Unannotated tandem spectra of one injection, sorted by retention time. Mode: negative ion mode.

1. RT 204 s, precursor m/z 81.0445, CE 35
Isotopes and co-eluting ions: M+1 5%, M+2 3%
81.045(100) 65.013(18) 64.018(5)

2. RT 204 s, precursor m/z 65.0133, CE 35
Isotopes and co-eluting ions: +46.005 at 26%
65.013(100) 64.006(2) 64.969(1)

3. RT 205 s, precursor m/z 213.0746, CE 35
213.078(100) 64.969(20) 149.116(11) 63.961(10) 147.100(7) 142.004(5) 141.001(4) 93.053(4) 92.049(3) 136.043(2) 157.016(2) 137.046(2) 148.112(1) 156.012(1) 65.968(1) 146.097(1) 66.965(1)

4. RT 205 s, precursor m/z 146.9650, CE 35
61.987(100) 133.038(60) 105.045(9) 65.013(5) 106.040(5) 120.056(4) 92.024(4)

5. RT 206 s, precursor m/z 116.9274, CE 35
116.927(100) 99.925(19) 90.009(3) 73.028(2)

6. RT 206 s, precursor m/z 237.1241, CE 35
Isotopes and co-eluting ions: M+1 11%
237.124(100) 193.134(7) 216.786(3) 216.799(2) 123.011(2) 148.062(1) 210.078(1) 150.128(1) 193.118(1) 195.067(1) 139.975(1) 101.869(1) 178.094(1) 69.059(1) 105.946(1)

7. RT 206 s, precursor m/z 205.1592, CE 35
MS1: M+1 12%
205.159(100) 166.054(3) 56.995(3) 189.128(1) 59.984(1)

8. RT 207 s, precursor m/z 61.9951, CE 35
61.987(100) 61.995(25)

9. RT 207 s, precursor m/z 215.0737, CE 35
215.074(100) 66.965(21) 149.116(13) 65.957(11) 147.100(10) 144.008(5) 144.000(4) 142.996(4) 93.053(4) 92.049(3) 159.011(2) 138.038(2) 139.042(2) 158.007(2) 171.020(1) 65.013(1)

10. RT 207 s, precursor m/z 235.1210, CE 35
235.121(100) 177.091(31) 218.095(14) 220.098(6) 217.110(5) 207.139(5) 217.087(3) 220.146(3) 190.099(3) 216.103(2) 203.071(1)

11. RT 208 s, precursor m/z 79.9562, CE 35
79.956(100) 61.969(1)

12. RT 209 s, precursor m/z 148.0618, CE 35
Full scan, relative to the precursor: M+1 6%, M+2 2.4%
134.042(100) 134.035(36) 133.038(22)

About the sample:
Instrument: Q Exactive
Run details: run type: standard; material: standard mix of compounds in water; method: HILIC negative mode DDA; sample source: Standards; chromatography: HILIC; SeQuant ZIC- pHILIC (150 x 2.1mm,5um)
Title: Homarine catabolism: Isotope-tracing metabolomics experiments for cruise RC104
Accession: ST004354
